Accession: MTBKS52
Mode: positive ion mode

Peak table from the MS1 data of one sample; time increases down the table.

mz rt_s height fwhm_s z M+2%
144.983 814 1.5e1 5 - -
319.289 814 1.2e1 5 - -
464.206 814 1.1e1 3 - -
304.978 814 4.9e1 4 - -
270.601 814 2.5e1 7 - -
893.477 814 2.2e1 6 - -
186.982 814 2.1e1 5 - -
579.177 814 1.8e1 4 - -
245.881 814 1.1e1 4 - -
711.197 815 4.9e1 6 - -
536.184 815 3.9e1 5 - -
529.386 815 2.8e1 6 - -
531.275 815 1.5e1 4 - -
111.111 815 1.1e1 3 - -
947.505 815 3.4e1 6 - -
113.966 815 1.8e1 7 - -
1018.452 815 1.6e1 4 - -
338.276 815 1.6e1 8 - -
1503.693 815 1.5e1 3 - -
540.672 815 1.4e1 5 - -
538.677 815 1.2e1 5 - -
619.106 815 1.0e1 5 - -
790.577 815 1.0e1 4 - -
1021.442 816 5.4e1 4 - -
639.108 816 3.2e1 3 - -
291.609 816 3.2e1 10 - -
512.228 816 3.0e1 6 - -
1019.452 816 2.2e1 5 - -
1024.434 816 1.9e1 4 - -
894.474 816 1.2e1 6 - -
514.325 816 1.2e1 6 - -
578.189 816 3.9e1 6 - -
142.992 816 1.5e1 3 - -
399.399 816 1.1e1 5 - -
715.194 816 1.1e1 4 - -
537.185 817 5.2e1 7 - -
313.267 817 4.4e1 6 - -
1023.444 817 3.2e1 4 - -
270.596 817 3.1e1 7 - -
304.972 817 3.0e1 5 - -
1022.472 817 2.7e1 4 - -
521.215 817 1.8e1 3 - -
300.980 817 2.7e1 3 1 -
537.676 817 1.2e1 5 - -
780.296 818 2.0e1 3 1 -
579.200 818 1.9e1 3 - -
341.368 818 1.2e1 6 - -
115.966 818 2.5e1 6 - -
408.369 818 1.0e1 5 - -
417.235 819 3.6e1 5 - -
141.985 819 3.0e1 13 - -
145.957 819 2.4e1 13 - -
114.015 819 1.1e1 4 - -
101.010 819 1.1e1 3 - -
115.966 820 2.5e1 6 - -
482.409 820 1.4e1 3 - -
101.508 820 1.3e1 8 - -
644.497 820 1.0e1 6 - -
143.961 820 5.2e1 9 - -
506.246 820 2.9e1 4 - -
570.452 820 1.2e1 5 - -
684.122 820 1.0e1 6 - -
165.985 821 1.9e1 4 - -
628.500 821 1.0e1 4 - -
140.994 822 3.5e1 9 - -
186.981 822 3.3e1 5 - -
115.963 822 2.9e1 10 - -
457.229 822 1.2e1 10 - -
377.322 822 1.1e1 5 - -
417.239 822 4.4e1 3 - -
534.292 822 2.4e1 2 - -
263.239 822 2.3e1 3 - -
444.342 822 1.0e1 4 - -
223.989 823 2.2e1 7 - -
101.072 823 2.2e1 22 - -
422.384 824 1.6e1 5 - -
521.229 824 1.0e1 7 - -
834.615 824 2.2e1 8 - -
600.450 824 1.5e1 4 - -
141.959 825 2.8e1 3 - -
113.966 825 1.8e1 12 - -
399.306 825 1.5e1 3 - -
182.189 826 1.2e1 8 - -
839.545 826 1.1e1 5 - -
142.990 826 2.5e1 19 - -
138.980 826 1.3e1 5 - -
110.020 827 2.3e1 3 - -
607.221 827 1.4e1 3 - -
101.008 827 1.1e1 6 - -
418.251 828 1.7e1 5 - -
137.966 828 1.1e1 5 - -
185.987 828 1.3e1 4 - -
526.421 829 2.1e1 6 - -
100.011 829 2.1e1 10 - -
165.985 829 1.7e1 4 - -
584.480 829 1.1e1 6 - -
512.417 829 2.3e1 7 - -
284.909 830 1.9e1 4 - -
335.267 830 1.4e1 4 - -
184.987 830 6.5e1 22 - -
337.275 830 4.2e1 10 - -
435.251 830 1.6e1 6 - -
113.512 830 1.3e1 5 - -
141.983 831 3.6e1 3 - -
834.603 831 1.5e1 4 - -
156.998 831 1.1e1 4 - -
280.261 831 5.3e1 4 - -
112.517 831 3.6e1 33 - -
182.964 831 3.0e1 9 - -
496.419 831 2.0e1 4 - -
338.269 832 1.5e1 5 - -
263.237 832 3.8e1 8 - -
452.396 832 3.5e1 5 - -
407.335 832 1.6e1 5 - -
117.961 832 1.5e1 4 - -
101.509 832 1.2e1 4 - -
115.967 833 3.3e1 32 - -
186.982 833 3.7e1 6 - -
111.520 834 5.4e1 30 - -
571.465 834 1.3e1 6 - -
138.976 834 1.2e1 9 - -
143.960 834 5.1e1 7 - -
364.337 834 2.3e1 3 - -
140.997 835 4.9e1 25 - -
113.016 835 3.6e1 30 - -
424.366 835 1.5e1 8 - -
702.525 835 1.2e1 4 - -
141.954 835 2.1e1 10 - -
241.889 835 1.9e1 9 - -
570.450 835 1.2e1 7 - -
186.978 836 4.3e1 7 - -
284.915 836 2.1e1 5 - -
417.233 836 4.3e1 7 - -
145.957 836 3.4e1 8 - -
101.502 836 1.1e1 4 - -
158.962 837 2.4e1 8 - -
165.991 838 1.7e1 4 - -
658.492 838 1.1e1 4 - -
113.013 839 3.3e1 5 - -
878.624 839 1.0e1 8 - -
313.916 840 1.5e1 4 - -
286.919 841 1.1e1 4 - -
311.255 841 1.8e1 4 - -
110.018 842 1.8e1 17 - -
241.890 842 1.9e1 4 - -
352.319 843 5.4e1 3 - -
243.884 843 4.1e1 9 - -
113.966 844 1.5e1 19 - -
443.344 844 1.3e1 5 - -
143.961 845 6.4e1 33 - -
284.915 845 2.1e1 4 - -
411.201 846 1.4e1 3 - -
184.986 846 6.5e1 12 - -
355.283 846 5.0e1 5 - -
113.015 847 3.1e1 13 - -
165.988 847 1.6e1 10 - -
206.101 847 1.1e1 2 - -
241.882 847 1.8e1 4 - -
338.276 847 1.7e1 4 - -
578.527 848 1.1e1 4 - -
182.964 848 3.0e1 6 - -
145.953 848 2.5e1 6 - -
142.992 848 2.0e1 7 - -
100.013 849 2.3e1 13 - -
616.400 849 2.0e1 6 - -
453.385 849 1.8e1 3 - -
117.961 849 1.5e1 15 - -
397.380 850 4.4e1 5 - -
417.246 850 2.5e1 7 - -
138.977 850 1.4e1 7 - -
114.014 850 1.1e1 6 - -
243.888 850 4.7e1 11 - -
156.988 850 1.0e1 5 - -
332.144 851 4.3e1 5 - -
374.300 851 4.0e1 3 - -
269.068 851 1.6e1 3 - -
209.158 851 1.4e1 4 - -
109.100 851 1.4e1 3 - -
438.386 851 1.3e1 5 - -
277.216 851 1.2e1 4 - -
165.124 851 1.1e1 3 - -
235.171 851 2.8e1 6 - -
284.911 851 2.0e1 9 - -
181.127 851 1.1e1 3 - -
435.075 852 2.4e1 5 - -
123.119 852 1.8e1 4 - -
465.241 852 1.4e1 3 - -
101.014 852 1.1e1 5 - -
179.143 852 1.0e1 4 - -
223.165 852 1.8e1 3 - -
182.192 852 1.0e1 4 - -
466.412 853 1.5e1 6 - -
101.507 853 1.1e1 4 - -
243.883 853 3.7e1 3 1 -
1045.604 853 3.3e1 4 - -
564.526 853 1.1e1 6 - -
744.503 854 2.2e1 4 - -
273.083 854 4.7e1 5 - -
769.399 855 3.2e1 4 - -
667.389 855 3.0e1 6 - -
811.545 855 2.9e1 4 - -
245.878 855 2.3e1 9 - -
526.430 855 2.2e1 10 - -
223.993 855 2.1e1 8 - -
587.341 855 2.0e1 6 - -
614.486 855 1.8e1 5 - -
749.412 855 5.1e1 3 1 -
867.312 855 3.4e1 3 - -
738.425 855 3.0e1 5 - -
764.366 855 2.8e1 7 - -
1095.639 855 2.7e1 3 - -
513.395 855 2.1e1 4 - -
111.521 856 5.5e1 17 - -
767.378 856 5.2e1 4 - -
650.398 856 1.7e1 6 - -
165.990 856 1.4e1 8 - -
182.186 856 1.1e1 5 - -
465.278 856 5.9e1 3 - -
832.305 856 2.2e1 5 - -
651.420 856 1.6e1 3 - -
708.412 856 1.2e1 5 - -
627.350 857 2.5e1 4 - -
487.340 857 3.2e1 5 - -
765.380 857 3.0e1 7 - -
852.379 857 1.3e1 3 - -
564.542 857 1.1e1 5 - -
806.375 858 3.7e1 3 - -
740.422 858 6.6e1 2 - -
625.314 858 2.7e1 4 - -
182.961 858 2.7e1 4 - -
335.264 859 6.5e1 2 - -
694.454 859 2.8e1 7 - -
749.403 859 2.5e1 4 - -
673.420 859 2.5e1 3 - -
338.286 859 1.9e1 5 - -
397.379 859 1.8e1 5 - -
377.247 859 9.7e0 4 - -
311.255 860 4.5e1 3 - -
245.224 860 3.8e1 4 - -
634.423 860 6.4e1 5 - -
573.385 860 3.3e1 5 - -
482.400 861 1.6e1 3 - -
541.188 861 3.5e1 3 - -
115.967 861 2.6e1 7 - -
101.506 861 1.0e1 5 - -
113.964 861 1.0e1 3 - -
540.185 862 1.8e1 4 - -
286.914 862 9.7e0 3 - -
145.957 863 2.8e1 24 - -
380.337 863 1.7e1 5 - -
270.099 864 5.6e1 3 - -
140.997 864 4.6e1 21 - -
141.981 864 4.4e1 4 - -
452.395 864 2.1e1 4 - -
487.347 864 1.2e1 4 - -
243.886 864 4.9e1 17 - -
113.016 864 3.2e1 10 - -
592.573 864 1.2e1 6 - -
144.988 865 1.2e1 4 - -
562.529 865 1.1e1 6 - -
313.903 865 1.1e1 5 - -
566.564 865 1.1e1 6 - -
272.093 865 1.1e1 6 - -
642.107 866 1.0e1 5 - -
312.267 866 2.8e1 2 - -
399.304 867 2.0e1 5 - -
117.960 867 1.5e1 5 - -
658.520 867 1.2e1 4 - -
604.564 867 9.6e0 6 - -
422.370 867 2.7e1 5 - -
165.991 867 1.5e1 4 - -
101.010 867 1.5e1 3 - -
617.419 868 1.6e1 6 - -
102.128 868 1.1e1 3 - -
271.094 868 4.9e1 5 - -
467.262 868 3.3e1 6 - -
521.218 868 1.9e1 3 - -
144.984 868 1.3e1 4 - -
687.103 868 1.0e1 4 - -
141.959 869 1.8e1 5 - -
223.991 869 1.8e1 5 - -
284.914 870 2.2e1 8 - -
378.355 870 2.0e1 4 - -
100.010 870 2.0e1 13 - -
110.021 870 1.6e1 4 - -
613.231 870 1.5e1 5 - -
138.977 870 1.0e1 6 - -
184.989 870 5.9e1 13 - -
186.981 870 3.4e1 3 - -
633.402 870 1.2e1 5 - -
602.549 870 9.8e0 5 - -
542.183 871 1.9e1 7 - -
521.231 871 2.3e1 3 - -
369.180 871 2.3e1 4 - -
353.332 871 1.9e1 4 - -
524.508 871 1.2e1 3 - -
184.986 872 5.3e1 4 - -
165.993 872 2.0e1 5 - -
640.122 872 2.0e1 5 - -
110.017 872 1.3e1 6 - -
511.723 873 2.9e1 10 - -
566.557 873 1.9e1 3 - -
594.596 873 1.4e1 2 - -
182.193 873 1.2e1 4 - -
608.612 873 1.1e1 5 - -
433.234 873 3.4e1 16 - -
245.885 873 2.5e1 4 - -
542.191 874 3.7e1 6 - -
512.223 874 3.2e1 8 - -
1023.465 874 3.2e1 3 - -
101.071 874 2.7e1 19 - -
141.981 874 4.7e1 6 - -
687.099 874 2.0e1 4 - -
284.908 874 1.6e1 4 - -
292.105 874 1.4e1 4 - -
534.493 874 1.0e1 7 - -
685.114 875 3.7e1 8 - -
182.969 875 3.4e1 4 - -
578.563 875 1.3e1 3 - -
568.153 875 1.1e1 7 - -
987.515 875 4.9e1 10 1 -
947.518 875 3.6e1 8 - -
1023.450 875 3.5e1 5 - -
536.196 875 3.0e1 5 - -
417.238 875 1.6e1 4 - -
781.297 875 1.3e1 5 - -
478.426 875 1.2e1 4 - -
506.251 876 6.6e1 13 - -
511.226 876 4.9e1 11 - -
543.180 876 3.3e1 6 - -
271.599 876 2.5e1 8 - -
272.095 876 2.0e1 8 - -
304.973 876 1.9e1 5 - -
1020.452 876 1.1e1 3 - -
270.598 876 4.7e1 11 - -
639.122 876 4.6e1 10 - -
502.215 876 4.2e1 11 - -
578.189 876 3.1e1 9 - -
503.216 876 2.8e1 7 - -
336.314 876 1.0e1 6 - -
290.612 877 5.2e1 13 - -
502.723 877 2.1e1 8 - -
223.987 877 2.1e1 9 - -
606.583 877 1.6e1 10 - -
1077.319 877 1.0e1 4 - -
113.018 877 3.7e1 6 - -
988.532 877 2.3e1 4 - -
482.432 877 1.3e1 7 - -
302.976 878 4.5e1 15 - -
641.115 878 3.0e1 10 - -
521.226 878 2.5e1 5 - -
927.229 878 1.4e1 3 - -
300.977 878 1.4e1 4 - -
518.466 878 1.2e1 6 - -
1022.447 878 3.3e1 6 - -
284.913 878 2.1e1 3 - -
608.608 878 1.7e1 7 - -
552.545 878 1.2e1 6 - -
286.909 878 1.2e1 5 - -
537.184 879 3.4e1 17 - -
182.965 879 3.2e1 6 - -
143.962 880 5.1e1 8 - -
312.259 880 6.0e1 5 - -
141.985 881 4.7e1 12 - -
780.256 881 3.6e1 3 - -
1023.439 881 2.5e1 4 - -
389.133 881 2.3e1 5 - -
640.121 881 2.2e1 6 - -
588.240 881 4.9e1 4 - -
615.391 881 2.8e1 5 - -
484.278 881 2.2e1 4 - -
492.462 881 1.4e1 4 - -
560.518 881 1.2e1 6 - -
724.372 882 6.1e1 3 1 -
388.139 882 4.7e1 5 - -
1319.659 882 4.4e1 3 - -
368.621 882 3.9e1 3 - -
588.749 882 3.7e1 3 2 -
618.408 882 1.7e1 7 - -
182.186 882 1.4e1 5 - -
636.290 882 5.0e1 4 - -
733.443 882 2.1e1 4 - -
304.977 882 1.8e1 5 - -
380.343 882 1.1e1 8 - -
599.404 883 2.7e1 5 - -
497.303 883 2.3e1 6 - -
521.225 883 1.4e1 6 - -
1024.456 883 1.1e1 7 - -
687.121 883 2.7e1 9 - -
754.524 883 2.2e1 4 - -
590.553 883 2.2e1 4 - -
337.276 883 1.3e1 4 - -
354.333 884 3.9e1 4 - -
314.268 884 2.6e1 5 - -
383.179 884 1.9e1 6 - -
538.193 884 1.7e1 4 3 -
482.464 884 1.5e1 4 - -
338.342 884 1.5e1 6 - -
269.103 884 1.4e1 5 - -
616.410 884 3.5e1 6 - -
